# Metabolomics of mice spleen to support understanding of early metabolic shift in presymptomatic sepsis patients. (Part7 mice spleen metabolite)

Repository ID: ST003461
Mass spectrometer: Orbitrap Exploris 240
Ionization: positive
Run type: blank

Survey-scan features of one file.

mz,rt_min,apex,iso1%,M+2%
223.064,9.99,2.2e5,-,-
167.055,9.99,1.5e5,-,-
482.369,9.99,1.3e5,-,-
438.343,9.99,9.8e4,-,-
183.174,9.99,6.9e4,-,-
491.374,10.00,1.0e5,-,-
354.270,10.00,8.7e4,-,-
255.158,10.00,7.4e4,-,-
193.122,10.00,7.1e4,-,-
326.147,10.00,6.2e4,-,-
517.778,10.00,6.2e4,-,-
782.570,10.02,2.2e5,-,-
385.638,10.02,8.9e4,-,-
557.348,10.02,8.6e4,-,-
261.242,10.02,8.3e4,-,-
359.243,10.02,8.0e4,-,-
649.304,10.02,7.8e4,-,-
183.138,10.02,7.4e4,-,-
380.337,10.02,6.4e4,-,-
503.822,10.03,3.9e5,-,-
701.409,10.03,1.6e5,-,-
315.134,10.03,8.3e4,-,-
187.133,10.03,6.7e4,-,-
358.241,10.04,1.6e5,-,-
244.227,10.04,5.8e4,-,-
367.251,10.05,1.8e5,-,-
549.918,10.05,1.3e5,-,-
400.342,10.05,1.3e5,-,-
267.195,10.05,8.1e4,-,-
488.158,10.05,7.0e4,-,-
89.964,10.05,5.9e4,-,-
353.230,10.06,3.7e5,-,-
294.240,10.06,3.1e5,-,-
397.272,10.06,9.4e4,-,-
163.075,10.06,8.4e4,-,-
348.275,10.06,7.6e4,-,-
398.233,10.07,9.9e4,-,-
135.117,10.07,7.5e4,-,-
309.240,10.08,1.3e5,-,-
199.126,10.08,9.3e4,-,-
440.268,10.08,7.0e4,-,-
113.096,10.08,6.2e4,-,-
175.090,10.09,9.5e4,-,-
89.071,10.09,7.3e4,-,-
174.962,10.09,6.2e4,-,-
215.126,10.10,7.4e4,-,-
197.154,10.10,7.4e4,-,-
482.405,10.10,7.2e4,-,-
193.970,10.10,6.7e4,-,-
139.075,10.11,7.6e4,-,-
469.361,10.11,7.2e4,-,-
315.134,10.11,6.8e4,-,-
244.227,10.11,6.4e4,-,-
267.231,10.13,6.0e4,-,-
549.416,10.14,2.4e5,-,-
360.362,10.14,1.5e5,-,-
99.080,10.14,8.1e4,-,-
239.199,10.14,6.9e4,-,-
135.102,10.14,5.7e4,-,-
88.022,10.15,7.0e4,-,-
131.070,10.15,6.9e4,-,-
495.224,10.15,6.3e4,-,-
579.362,10.15,6.2e4,-,-
241.143,10.15,5.5e4,-,-
250.214,10.16,1.8e5,-,-
609.380,10.16,1.2e5,-,-
253.180,10.16,8.5e4,-,-
197.117,10.16,7.6e4,-,-
70.073,10.16,6.9e4,-,-
193.143,10.16,6.6e4,-,-
479.371,10.16,6.3e4,-,-
111.080,10.17,8.3e4,-,-
144.066,10.17,6.6e4,-,-
517.779,10.17,6.4e4,-,-
507.793,10.18,2.4e5,-,-
806.570,10.18,9.4e4,-,-
269.211,10.18,8.7e4,-,-
291.195,10.18,7.2e4,-,-
297.279,10.18,7.0e4,-,-
380.337,10.18,5.8e4,-,-
183.138,10.19,7.0e4,-,-
72.044,10.20,8.8e4,-,-
246.862,10.20,7.9e4,-,-
184.133,10.20,7.4e4,-,-
327.078,10.20,7.3e4,-,-
440.869,10.20,6.2e4,-,-
87.084,10.21,1.8e5,-,-
321.240,10.21,1.4e5,-,-
783.573,10.21,1.3e5,-,-
586.453,10.21,7.9e4,-,-
199.133,10.21,6.2e4,-,-
548.452,10.22,7.9e4,-,-
103.050,10.22,6.6e4,-,-
300.290,10.22,5.8e4,-,-
503.822,10.23,3.8e5,-,-
542.426,10.23,1.1e5,-,-
498.400,10.23,9.5e4,-,-
281.912,10.23,9.4e4,-,-
193.970,10.23,6.8e4,-,-
488.158,10.25,8.1e4,-,-
